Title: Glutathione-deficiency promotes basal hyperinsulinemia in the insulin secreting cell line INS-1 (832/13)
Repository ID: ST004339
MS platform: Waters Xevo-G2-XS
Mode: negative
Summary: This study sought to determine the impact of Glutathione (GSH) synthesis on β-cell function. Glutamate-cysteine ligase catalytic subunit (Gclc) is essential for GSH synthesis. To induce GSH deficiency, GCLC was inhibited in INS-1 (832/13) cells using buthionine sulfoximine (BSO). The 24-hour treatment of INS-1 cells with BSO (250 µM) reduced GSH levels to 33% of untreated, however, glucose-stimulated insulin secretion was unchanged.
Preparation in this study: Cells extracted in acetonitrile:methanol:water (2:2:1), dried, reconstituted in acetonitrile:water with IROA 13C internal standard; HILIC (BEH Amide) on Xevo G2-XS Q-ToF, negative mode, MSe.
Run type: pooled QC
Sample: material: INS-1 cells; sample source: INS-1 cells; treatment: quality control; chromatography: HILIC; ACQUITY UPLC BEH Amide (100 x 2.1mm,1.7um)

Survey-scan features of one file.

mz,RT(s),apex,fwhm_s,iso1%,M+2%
124.005,333,8.9e4,4,3,-
166.017,333,1.7e4,4,7,-
427.099,333,8.9e3,5,-,-
286.366,334,3.7e4,4,-,-
430.156,334,3.5e4,7,-,-
595.108,334,1.5e4,3,19,12
218.009,334,1.5e4,4,-,-
371.036,334,1.1e4,4,13,-
518.101,334,1.1e4,4,24,11
374.092,334,9.0e3,4,15,9
268.048,334,8.8e3,4,-,-
546.140,334,6.7e3,4,24,19
347.075,335,1.5e4,4,13,27
248.970,335,1.1e4,8,-,-
327.085,335,2.4e4,3,-,-
562.163,335,1.3e4,3,28,-
79.956,335,6.8e3,4,-,-
345.078,336,6.6e4,3,11,-
251.097,336,2.1e4,4,-,-
360.137,336,2.2e4,3,20,-
280.026,337,1.6e4,4,-,-
280.029,337,1.5e4,2,-,-
195.303,338,3.2e4,3,-,-
177.040,338,3.3e4,4,9,-
327.094,338,1.6e4,3,13,-
336.091,338,1.5e4,3,-,-
162.029,338,3.0e4,5,10,-
156.026,338,1.5e4,4,-,-
171.038,338,1.4e4,3,-,-
215.065,338,1.3e4,3,-,-
74.023,338,1.0e4,4,-,-
154.946,339,2.1e4,9,-,-
238.094,339,1.8e4,4,-,-
172.956,339,3.9e4,7,-,-
165.039,339,2.3e4,4,-,-
232.922,339,1.6e4,6,14,13
376.064,340,6.6e3,2,-,-
217.100,340,1.4e4,2,-,-
198.086,340,1.0e4,2,-,-
301.075,340,9.8e3,3,-,-
419.182,341,2.4e4,3,16,5
248.973,341,1.0e4,9,-,-
302.057,341,1.5e4,2,12,7
242.079,342,4.0e4,3,8,-
232.925,342,1.2e4,3,-,-
398.121,342,7.3e3,8,-,-
387.105,342,2.8e4,2,15,7
196.993,342,1.2e4,5,-,-
343.080,343,4.5e4,2,-,-
447.207,343,1.0e4,3,24,-
371.037,344,2.5e4,5,11,7
377.082,344,1.6e4,5,-,-
404.103,344,1.6e4,5,17,-
427.098,344,1.1e4,3,18,-
460.165,344,1.1e4,1,26,-
579.207,344,9.9e3,5,29,-
341.107,344,4.0e4,4,-,-
546.139,344,1.6e4,4,-,-
187.999,344,8.8e3,4,-,-
433.054,344,8.8e3,4,-,-
291.119,344,7.4e3,3,-,-
196.027,344,7.1e3,4,-,-
342.115,344,6.5e3,3,-,-
369.063,345,6.2e3,3,-,-
368.063,345,6.8e4,3,11,5
308.041,345,3.8e4,3,-,-
166.250,345,3.6e4,2,-,-
573.125,345,3.2e4,2,19,-
904.161,345,3.1e4,2,29,19
354.047,345,1.3e4,3,-,-
475.067,345,4.9e4,2,13,10
595.356,345,2.1e4,2,-,-
79.956,345,1.9e4,3,-,-
136.006,345,1.6e4,3,6,-
287.372,345,1.3e4,2,-,-
355.022,345,1.0e4,3,-,-
80.964,345,6.9e3,3,-,-
611.088,345,6.4e3,3,15,24
355.027,346,7.8e3,2,-,-
401.126,346,6.1e3,5,-,-
270.221,346,6.4e3,2,-,-
502.113,347,2.4e4,2,17,-
535.179,347,2.0e4,2,22,9
506.153,347,8.9e3,2,32,-
102.055,347,1.0e4,3,7,-
521.100,347,8.1e3,3,29,15
253.087,347,2.5e4,2,10,-
290.087,348,4.3e4,4,11,-
209.059,348,1.0e4,2,-,-
164.037,348,1.0e4,3,-,-
232.922,348,8.8e3,3,-,-
278.039,348,7.3e3,3,-,-
172.956,348,3.0e4,3,10,9
154.946,348,1.8e4,3,-,-
322.067,348,8.0e3,2,-,-
173.080,348,7.2e3,2,14,-
94.978,348,1.2e4,28,7,-
196.992,348,1.2e4,3,15,-
355.117,348,1.2e4,3,-,-
165.018,348,8.3e3,1,-,-
